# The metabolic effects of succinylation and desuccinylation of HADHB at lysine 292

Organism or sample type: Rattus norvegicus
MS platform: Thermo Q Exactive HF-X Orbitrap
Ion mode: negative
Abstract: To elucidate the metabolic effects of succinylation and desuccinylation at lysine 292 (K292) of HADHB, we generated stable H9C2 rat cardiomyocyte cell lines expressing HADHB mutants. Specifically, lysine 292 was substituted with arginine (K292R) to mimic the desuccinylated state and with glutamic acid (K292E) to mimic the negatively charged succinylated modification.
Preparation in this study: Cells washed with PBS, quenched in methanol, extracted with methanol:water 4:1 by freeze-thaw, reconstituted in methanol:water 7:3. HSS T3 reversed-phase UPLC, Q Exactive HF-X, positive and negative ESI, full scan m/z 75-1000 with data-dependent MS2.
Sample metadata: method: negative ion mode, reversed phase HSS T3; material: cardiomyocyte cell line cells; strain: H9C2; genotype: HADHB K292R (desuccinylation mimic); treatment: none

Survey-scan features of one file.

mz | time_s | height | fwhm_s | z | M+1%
815.5610 | 383 | 1.1e6 | 26 | - | -
129.0374 | 383 | 1.1e6 | 18 | - | -
356.2629 | 383 | 1.1e6 | 30 | - | -
281.1956 | 383 | 1.0e6 | 6 | - | -
157.8620 | 383 | 6.2e5 | 19 | - | -
621.3009 | 384 | 2.6e6 | 30 | - | -
233.1172 | 384 | 2.1e6 | 7 | - | -
867.5949 | 384 | 1.6e6 | 27 | - | -
859.6931 | 384 | 1.3e6 | 4 | - | -
329.1525 | 384 | 1.2e6 | 4 | - | -
787.5973 | 384 | 1.1e6 | 29 | - | -
351.1828 | 384 | 1.1e6 | 24 | - | -
161.1374 | 384 | 1.1e6 | 4 | - | -
133.0130 | 384 | 1.0e6 | 17 | - | -
492.3457 | 384 | 1.0e6 | 31 | - | -
112.9981 | 384 | 7.3e5 | 13 | - | -
190.9476 | 384 | 6.7e5 | 8 | - | -
735.5184 | 384 | 6.5e5 | 13 | - | -
687.5453 | 385 | 4.9e6 | 34 | 1 | 48
842.5953 | 385 | 4.3e6 | 26 | 1 | 52
300.0259 | 385 | 4.0e6 | 8 | - | -
766.5213 | 385 | 1.8e6 | 33 | - | -
689.5551 | 385 | 1.7e6 | 27 | - | -
716.5250 | 385 | 1.4e6 | 31 | - | -
467.3330 | 385 | 1.4e6 | 18 | - | -
802.5544 | 385 | 1.1e6 | 28 | - | -
241.2165 | 385 | 1.1e6 | 36 | - | -
697.4664 | 385 | 8.3e5 | 9 | - | -
301.2180 | 385 | 7.6e5 | 6 | - | -
497.2722 | 385 | 6.1e5 | 19 | - | -
309.2786 | 385 | 2.1e6 | 33 | - | -
865.5817 | 385 | 1.9e6 | 9 | - | -
789.5464 | 385 | 1.9e6 | 27 | - | -
763.5217 | 385 | 1.6e6 | 33 | - | -
225.0073 | 385 | 1.2e6 | 11 | - | -
261.1124 | 385 | 1.2e6 | 6 | - | -
147.0289 | 385 | 8.9e5 | 12 | - | -
171.0655 | 385 | 8.7e5 | 31 | - | -
544.2654 | 385 | 7.9e5 | 13 | - | -
315.0569 | 385 | 7.0e5 | 7 | - | -
285.2065 | 386 | 6.0e6 | 7 | 1 | 18
600.3253 | 386 | 5.9e6 | 10 | 1 | 27
720.4952 | 386 | 5.1e6 | 26 | 1 | 53
359.0482 | 386 | 5.1e6 | 6 | 1 | 32
866.5949 | 386 | 2.8e6 | 24 | - | -
774.5438 | 386 | 2.5e6 | 28 | - | -
764.5986 | 386 | 2.1e6 | 29 | - | -
814.5630 | 386 | 1.9e6 | 27 | - | -
215.1644 | 386 | 1.9e6 | 11 | - | -
857.5187 | 386 | 1.9e6 | 31 | - | -
193.1591 | 386 | 1.8e6 | 10 | - | -
739.5285 | 386 | 1.6e6 | 5 | - | -
736.5152 | 386 | 1.5e6 | 15 | - | -
474.2601 | 386 | 1.4e6 | 10 | - | -
249.1861 | 386 | 1.3e6 | 3 | - | -
84.6200 | 386 | 1.2e6 | 31 | - | -
751.5362 | 386 | 1.1e6 | 15 | - | -
447.0657 | 386 | 9.9e5 | 4 | - | -
835.5358 | 386 | 9.7e5 | 10 | - | -
265.1809 | 386 | 7.0e5 | 10 | - | -
87.8401 | 386 | 6.9e5 | 11 | - | -
544.3063 | 387 | 5.6e6 | 7 | 1 | 31
178.1231 | 387 | 3.0e6 | 4 | - | -
765.5408 | 387 | 3.0e6 | 32 | - | -
242.0815 | 387 | 2.4e6 | 7 | - | -
233.1535 | 387 | 2.4e6 | 13 | - | -
453.0106 | 387 | 1.4e6 | 14 | - | -
380.2795 | 387 | 9.8e5 | 6 | - | -
75.0077 | 387 | 8.2e5 | 7 | - | -
742.5386 | 387 | 7.9e5 | 9 | - | -
840.5770 | 388 | 5.0e6 | 30 | 1 | 58
389.0747 | 388 | 3.3e6 | 9 | 1 | 38
759.5629 | 388 | 2.0e6 | 30 | - | -
161.0595 | 388 | 1.8e6 | 6 | - | -
425.0526 | 388 | 1.4e6 | 7 | 1 | 41
435.0007 | 388 | 1.1e6 | 14 | - | -
349.2157 | 388 | 9.9e5 | 10 | - | -
229.1437 | 388 | 9.6e5 | 12 | - | -
234.1487 | 388 | 7.6e5 | 4 | - | -
122.0236 | 388 | 6.1e5 | 8 | - | -
111.0074 | 388 | 5.1e5 | 7 | - | -
163.0752 | 388 | 5.0e5 | 4 | - | -
255.1970 | 389 | 5.4e6 | 6 | - | -
466.3285 | 389 | 4.4e6 | 20 | - | -
762.5148 | 389 | 2.9e6 | 29 | - | -
353.1809 | 389 | 2.2e6 | 5 | - | -
738.5148 | 389 | 1.4e6 | 7 | - | -
733.5522 | 389 | 1.2e6 | 27 | - | -
839.5689 | 389 | 1.1e6 | 22 | - | -
365.2664 | 389 | 8.7e5 | 10 | - | -
233.1039 | 389 | 7.9e5 | 6 | - | -
152.0341 | 389 | 7.6e5 | 10 | - | -
248.5812 | 389 | 7.2e5 | 6 | - | -
242.1745 | 389 | 6.3e5 | 4 | - | -
95.0240 | 389 | 5.3e5 | 9 | - | -
750.5302 | 389 | 2.9e6 | 43 | - | -
247.2182 | 389 | 1.6e6 | 10 | - | -
149.0088 | 389 | 1.4e6 | 10 | - | -
530.2826 | 389 | 9.5e5 | 7 | - | -
329.1365 | 389 | 9.4e5 | 4 | - | -
299.1860 | 389 | 7.1e5 | 5 | - | -
82.9458 | 389 | 5.2e5 | 7 | - | -
278.1882 | 390 | 4.1e6 | 5 | - | -
167.0195 | 390 | 2.2e6 | 8 | - | -
408.2509 | 390 | 2.1e6 | 4 | - | -
864.5711 | 390 | 1.9e6 | 28 | - | -
241.1438 | 390 | 1.7e6 | 6 | - | -
146.0362 | 390 | 1.7e6 | 5 | - | -
528.2827 | 390 | 1.5e6 | 7 | - | -
253.2173 | 390 | 1.4e6 | 14 | - | -
277.1447 | 390 | 1.4e6 | 10 | - | -
267.1602 | 390 | 1.2e6 | 11 | - | -
242.2120 | 390 | 9.9e5 | 4 | - | -
777.5505 | 390 | 9.7e5 | 8 | - | -
403.3616 | 390 | 7.9e5 | 4 | - | -
177.0382 | 390 | 7.4e5 | 3 | - | -
92.9267 | 390 | 6.2e5 | 4 | - | -
200.0110 | 390 | 6.0e5 | 4 | - | -
84.0080 | 391 | 5.7e6 | 12 | - | -
838.5646 | 391 | 1.8e6 | 7 | - | -
280.1857 | 391 | 1.4e6 | 5 | - | -
327.2167 | 391 | 1.4e6 | 31 | - | -
251.1129 | 391 | 8.7e5 | 4 | - | -
391.0746 | 391 | 7.4e5 | 9 | - | -
159.1016 | 391 | 6.9e5 | 10 | - | -
315.1774 | 391 | 4.7e5 | 5 | - | -
225.1485 | 392 | 3.3e6 | 6 | - | -
435.2499 | 392 | 1.6e6 | 30 | - | -
197.0960 | 392 | 1.4e6 | 6 | - | -
257.2112 | 392 | 1.4e6 | 9 | - | -
287.1868 | 392 | 1.1e6 | 10 | - | -
188.9507 | 392 | 7.7e5 | 10 | - | -
173.1174 | 392 | 5.6e5 | 7 | - | -
610.2449 | 392 | 5.4e5 | 4 | - | -
413.1969 | 392 | 2.4e6 | 4 | - | -
235.1693 | 392 | 1.9e6 | 5 | - | -
181.1590 | 392 | 9.6e5 | 4 | - | -
883.5305 | 392 | 9.3e5 | 11 | - | -
253.1803 | 392 | 9.0e5 | 10 | - | -
321.1717 | 392 | 6.7e5 | 4 | - | -
833.5171 | 392 | 6.6e5 | 4 | - | -
295.2634 | 392 | 5.7e5 | 6 | - | -
263.1648 | 393 | 3.9e6 | 5 | - | -
325.2011 | 393 | 2.3e6 | 5 | - | -
208.0975 | 393 | 1.8e6 | 8 | - | -
207.1384 | 393 | 1.6e6 | 6 | - | -
132.8993 | 393 | 1.6e6 | 23 | - | -
256.1908 | 393 | 1.3e6 | 5 | - | -
308.0988 | 393 | 9.7e5 | 10 | - | -
697.3576 | 393 | 7.9e5 | 9 | - | -
357.2284 | 393 | 7.6e5 | 8 | - | -
146.0448 | 393 | 7.1e5 | 9 | - | -
136.9631 | 393 | 5.6e5 | 7 | - | -
283.1104 | 393 | 5.5e5 | 6 | - | -
773.5273 | 394 | 2.1e6 | 25 | - | -
740.5226 | 394 | 1.3e6 | 16 | - | -
309.2069 | 394 | 9.3e5 | 12 | - | -
398.2650 | 394 | 9.3e5 | 5 | - | -
371.2822 | 394 | 6.0e5 | 6 | - | -
888.6301 | 394 | 1.9e6 | 3 | - | -
738.5021 | 394 | 1.6e6 | 8 | - | -
809.5190 | 394 | 1.3e6 | 3 | - | -
98.8262 | 394 | 1.3e6 | 3 | - | -
466.2957 | 394 | 8.2e5 | 7 | - | -
435.2872 | 394 | 7.5e5 | 5 | - | -
608.3157 | 394 | 6.5e5 | 8 | - | -
329.2326 | 394 | 5.4e5 | 6 | - | -
127.0388 | 394 | 5.1e5 | 4 | - | -
235.1342 | 395 | 5.4e6 | 5 | - | -
241.1802 | 395 | 4.2e6 | 18 | - | -
286.1839 | 395 | 3.8e6 | 13 | - | -
454.3238 | 395 | 3.7e6 | 5 | - | -
311.2228 | 395 | 3.4e6 | 34 | - | -
570.3223 | 395 | 2.4e6 | 5 | - | -
540.3277 | 395 | 2.3e6 | 8 | 1 | 42
834.5257 | 395 | 2.0e6 | 25 | - | -
438.2631 | 395 | 1.9e6 | 7 | - | -
724.5187 | 395 | 1.8e6 | 26 | - | -
407.2566 | 395 | 1.1e6 | 11 | - | -
441.3151 | 395 | 1.1e6 | 4 | - | -
249.1848 | 395 | 1.1e6 | 4 | - | -
97.0397 | 395 | 8.2e5 | 7 | - | -
152.0014 | 395 | 8.0e5 | 10 | - | -
325.2377 | 395 | 7.6e5 | 4 | - | -
263.1303 | 395 | 7.2e5 | 5 | - | -
299.2219 | 395 | 6.8e5 | 5 | - | -
183.1382 | 396 | 3.9e6 | 12 | - | -
351.0835 | 396 | 2.6e6 | 3 | - | -
346.2270 | 396 | 2.3e6 | 4 | - | -
431.0319 | 396 | 9.2e5 | 10 | - | -
211.0791 | 397 | 1.2e6 | 13 | - | -
275.1644 | 397 | 1.1e6 | 3 | - | -
270.2145 | 397 | 1.1e6 | 4 | - | -
125.0683 | 397 | 1.0e6 | 6 | - | -
409.2718 | 397 | 1.1e6 | 10 | - | -
578.3443 | 398 | 4.9e6 | 7 | 1 | 33
437.2694 | 398 | 4.7e6 | 6 | - | -
872.6770 | 398 | 3.7e6 | 4 | - | -
109.3337 | 398 | 3.4e6 | 5 | - | -
602.3442 | 398 | 2.6e6 | 10 | - | -
285.1160 | 398 | 2.6e6 | 9 | - | -
938.6320 | 398 | 2.5e6 | 4 | - | -
509.3521 | 398 | 2.1e6 | 7 | - | -
392.3471 | 398 | 2.0e6 | 4 | - | -
97.1873 | 398 | 1.9e6 | 4 | - | -
97.0754 | 398 | 1.9e6 | 4 | - | -
434.2670 | 398 | 1.5e6 | 10 | - | -
115.0754 | 398 | 1.4e6 | 8 | - | -
626.3435 | 398 | 1.4e6 | 7 | - | -
109.2104 | 398 | 1.2e6 | 4 | - | -
463.2821 | 398 | 1.1e6 | 22 | - | -
137.8909 | 398 | 9.7e5 | 15 | - | -
109.5855 | 398 | 7.6e5 | 5 | - | -
109.0872 | 399 | 5.1e6 | 6 | - | -
109.3384 | 399 | 2.2e6 | 5 | - | -
534.3103 | 399 | 1.5e6 | 6 | - | -
504.3119 | 399 | 1.4e6 | 8 | - | -
449.1060 | 399 | 1.0e6 | 6 | - | -
377.0126 | 399 | 9.1e5 | 15 | - | -
349.0546 | 400 | 5.0e6 | 4 | 1 | 28
94.9794 | 400 | 3.7e6 | 7 | - | -
434.3238 | 400 | 2.3e6 | 7 | - | -
222.0759 | 400 | 2.2e6 | 5 | - | -
92.0205 | 400 | 1.5e6 | 7 | - | -
291.1621 | 400 | 1.4e6 | 13 | - | -
78.2688 | 400 | 1.2e6 | 4 | - | -
78.2710 | 400 | 8.7e5 | 4 | - | -
233.1177 | 400 | 1.7e6 | 4 | - | -
792.5562 | 400 | 1.2e6 | 5 | - | -
257.1759 | 401 | 3.0e6 | 8 | 1 | 23
521.3517 | 401 | 1.4e6 | 7 | - | -
371.2441 | 401 | 9.2e5 | 9 | - | -
227.2008 | 401 | 7.9e5 | 9 | - | -
464.2759 | 402 | 2.9e6 | 7 | - | -
838.6951 | 402 | 2.6e6 | 4 | - | -
283.1910 | 402 | 1.4e6 | 7 | - | -
814.5618 | 402 | 1.1e6 | 5 | - | -
292.1268 | 402 | 1.0e6 | 4 | - | -
150.0009 | 402 | 1.0e6 | 4 | - | -
314.2414 | 402 | 8.7e5 | 7 | - | -
213.1488 | 402 | 5.7e5 | 7 | - | -
277.1444 | 403 | 4.4e6 | 5 | - | -
422.2657 | 403 | 3.3e6 | 5 | 1 | 25
433.0643 | 403 | 2.0e6 | 4 | - | -
566.3413 | 403 | 2.0e6 | 5 | - | -
842.5945 | 403 | 1.4e6 | 10 | - | -
834.5255 | 403 | 1.3e6 | 17 | - | -
841.5834 | 403 | 1.3e6 | 15 | - | -
776.5390 | 403 | 1.2e6 | 14 | - | -
764.6100 | 403 | 6.2e5 | 8 | - | -
234.1580 | 403 | 6.1e5 | 6 | - | -
223.0973 | 403 | 3.4e6 | 4 | - | -
267.1953 | 403 | 2.8e6 | 14 | - | -
738.5041 | 403 | 1.1e6 | 31 | - | -
401.3453 | 403 | 8.8e5 | 3 | - | -
297.2066 | 403 | 8.2e5 | 12 | - | -
362.2355 | 403 | 7.3e5 | 4 | - | -
239.1644 | 403 | 7.0e5 | 7 | - | -
115.0754 | 403 | 6.7e5 | 7 | - | -
582.3743 | 404 | 1.1e6 | 13 | - | -
447.0626 | 404 | 1.1e6 | 13 | - | -
510.2851 | 404 | 7.7e5 | 10 | - | -
326.1096 | 404 | 7.4e5 | 7 | - | -
327.2163 | 404 | 6.6e5 | 5 | - | -
733.5522 | 404 | 6.2e5 | 5 | - | -
84.6202 | 404 | 5.6e5 | 7 | - | -
199.1330 | 404 | 5.4e5 | 7 | - | -
299.2220 | 405 | 4.1e6 | 7 | 1 | 20
617.2720 | 405 | 1.7e6 | 16 | - | -
792.5674 | 405 | 1.2e6 | 15 | - | -
345.1645 | 405 | 1.0e6 | 5 | - | -
263.1647 | 405 | 9.8e5 | 10 | - | -
802.5544 | 405 | 8.9e5 | 8 | - | -
838.5643 | 405 | 8.4e5 | 9 | - | -
559.4827 | 405 | 6.8e5 | 5 | - | -
232.9750 | 405 | 6.7e5 | 11 | - | -
777.5389 | 405 | 5.2e5 | 6 | - | -
582.5188 | 406 | 3.4e6 | 4 | - | -
343.1682 | 406 | 3.4e6 | 4 | - | -
510.4957 | 406 | 3.3e6 | 5 | - | -
764.5303 | 406 | 3.1e6 | 16 | - | -
109.0395 | 406 | 2.9e6 | 5 | - | -
509.4887 | 406 | 2.0e6 | 6 | - | -
511.5001 | 406 | 2.0e6 | 5 | - | -
133.0504 | 406 | 1.8e6 | 5 | - | -
721.5034 | 406 | 1.7e6 | 18 | - | -
591.4640 | 406 | 1.1e6 | 4 | - | -
560.4856 | 406 | 1.1e6 | 5 | - | -
561.4913 | 406 | 9.1e5 | 4 | - | -
734.5130 | 406 | 8.8e5 | 30 | - | -
129.0374 | 406 | 6.6e5 | 13 | - | -
220.1463 | 406 | 5.8e5 | 4 | - | -
353.2323 | 406 | 5.7e5 | 7 | - | -
460.2818 | 406 | 9.7e5 | 7 | - | -
297.2789 | 406 | 8.0e5 | 4 | - | -
173.0812 | 406 | 7.5e5 | 18 | - | -
252.0827 | 406 | 7.1e5 | 3 | - | -
142.0499 | 406 | 5.7e5 | 21 | - | -
341.2695 | 406 | 5.7e5 | 4 | - | -
329.2686 | 406 | 5.0e5 | 6 | - | -
251.1643 | 406 | 4.3e5 | 5 | - | -
353.1084 | 407 | 2.0e6 | 6 | 1 | 30
383.2055 | 407 | 2.0e6 | 4 | - | -
102.0186 | 407 | 1.1e6 | 63 | - | -
604.3647 | 407 | 8.3e5 | 6 | - | -
269.1209 | 407 | 7.5e5 | 10 | - | -
90.0266 | 407 | 7.4e5 | 29 | - | -
391.0638 | 407 | 7.1e5 | 6 | - | -
323.1863 | 407 | 7.1e5 | 4 | - | -
371.1200 | 407 | 6.5e5 | 5 | - | -
197.1537 | 408 | 3.4e6 | 13 | - | -
421.3683 | 408 | 1.4e6 | 14 | - | -
273.1345 | 408 | 9.0e5 | 4 | - | -
867.5946 | 408 | 5.3e5 | 7 | - | -
177.0914 | 408 | 4.8e5 | 5 | - | -
233.1896 | 409 | 3.6e6 | 4 | - | -
530.3012 | 409 | 2.0e6 | 6 | - | -
842.5812 | 409 | 1.2e6 | 7 | - | -
243.0094 | 409 | 1.1e6 | 17 | - | -
143.0341 | 409 | 1.0e6 | 31 | - | -
142.0192 | 409 | 7.3e5 | 8 | - | -
287.2232 | 409 | 7.3e5 | 7 | - | -
215.1646 | 409 | 2.0e6 | 4 | - | -
448.2810 | 409 | 1.8e6 | 5 | - | -
209.1539 | 409 | 1.4e6 | 12 | - | -
389.2067 | 409 | 1.3e6 | 4 | - | -
84.9896 | 409 | 7.3e5 | 39 | - | -
524.2969 | 410 | 2.8e6 | 5 | - | -
494.2524 | 410 | 2.7e6 | 13 | 1 | 36
257.1311 | 410 | 2.5e6 | 3 | - | -
449.0447 | 410 | 1.6e6 | 9 | 1 | 39
229.1805 | 410 | 1.5e6 | 30 | - | -
246.1495 | 410 | 8.9e5 | 3 | - | -
230.9859 | 410 | 8.3e5 | 35 | - | -
259.1282 | 410 | 7.7e5 | 3 | - | -
312.2248 | 410 | 7.7e5 | 9 | - | -
174.0224 | 410 | 7.2e5 | 30 | - | -
156.9899 | 410 | 6.9e5 | 15 | - | -
335.2953 | 410 | 4.8e5 | 8 | - | -
251.1285 | 410 | 4.6e5 | 13 | - | -
301.0158 | 411 | 5.1e6 | 11 | - | -
541.0829 | 411 | 4.1e6 | 7 | 1 | 38
431.0307 | 411 | 2.8e6 | 11 | 1 | 39
774.5451 | 411 | 1.9e6 | 21 | 1 | 38
499.0711 | 411 | 1.7e6 | 4 | - | -
225.0250 | 411 | 1.5e6 | 7 | - | -
463.0952 | 411 | 1.1e6 | 3 | - | -
325.2014 | 411 | 9.4e5 | 3 | - | -
501.0692 | 411 | 9.2e5 | 5 | - | -
281.2116 | 411 | 8.9e5 | 19 | - | -
220.1698 | 411 | 8.5e5 | 3 | - | -
301.1114 | 411 | 8.0e5 | 7 | - | -
144.9906 | 411 | 7.7e5 | 56 | - | -
843.5920 | 411 | 7.5e5 | 11 | - | -
445.0837 | 411 | 7.5e5 | 8 | - | -
89.0266 | 411 | 7.2e5 | 26 | - | -
113.0344 | 411 | 7.1e5 | 17 | - | -
404.1510 | 411 | 7.0e5 | 6 | - | -
303.0135 | 411 | 6.2e5 | 11 | - | -
241.2168 | 411 | 5.8e5 | 9 | - | -
226.9961 | 411 | 5.2e5 | 10 | - | -
112.9982 | 411 | 5.0e5 | 4 | - | -
224.0277 | 412 | 3.0e6 | 10 | - | -
241.0375 | 412 | 3.0e6 | 5 | - | -
247.1871 | 412 | 2.4e6 | 5 | - | -
314.9386 | 412 | 1.3e6 | 25 | - | -
529.3138 | 412 | 1.2e6 | 7 | - | -
323.2225 | 412 | 7.9e5 | 10 | - | -
83.0002 | 412 | 6.3e5 | 16 | - | -
155.8646 | 412 | 6.2e5 | 4 | - | -
371.0639 | 412 | 3.3e6 | 11 | 1 | 34
167.0194 | 412 | 1.0e6 | 8 | - | -
100.0030 | 412 | 9.4e5 | 22 | - | -
305.1886 | 412 | 7.9e5 | 5 | - | -
237.0912 | 412 | 7.4e5 | 16 | - | -
197.0199 | 412 | 6.5e5 | 27 | - | -
92.0240 | 413 | 1.5e6 | 7 | - | -
259.1909 | 413 | 1.4e6 | 4 | - | -
302.0160 | 413 | 9.5e5 | 11 | - | -
247.1702 | 414 | 4.5e6 | 4 | - | -
155.0008 | 414 | 8.7e5 | 13 | - | -
528.3090 | 415 | 4.6e6 | 8 | - | -
506.3240 | 415 | 2.3e6 | 4 | - | -
568.2652 | 415 | 1.9e6 | 12 | - | -
569.2698 | 415 | 1.4e6 | 10 | - | -
325.2383 | 415 | 1.4e6 | 9 | - | -
556.3139 | 415 | 1.1e6 | 3 | - | -
544.2654 | 415 | 7.6e5 | 12 | - | -
687.5382 | 415 | 7.4e5 | 5 | - | -
574.4965 | 415 | 7.2e5 | 19 | - | -
421.2709 | 415 | 6.9e5 | 10 | - | -
536.2113 | 415 | 6.7e5 | 5 | - | -
285.2430 | 415 | 5.0e6 | 5 | 1 | 23
145.0503 | 415 | 4.4e6 | 3 | - | -
343.1693 | 415 | 4.3e6 | 5 | 1 | 25
379.3139 | 415 | 4.0e6 | 4 | - | -
344.9779 | 415 | 2.9e6 | 44 | - | -
130.0401 | 415 | 2.9e6 | 5 | - | -
109.0395 | 415 | 2.9e6 | 7 | - | -
133.0507 | 415 | 2.8e6 | 5 | - | -
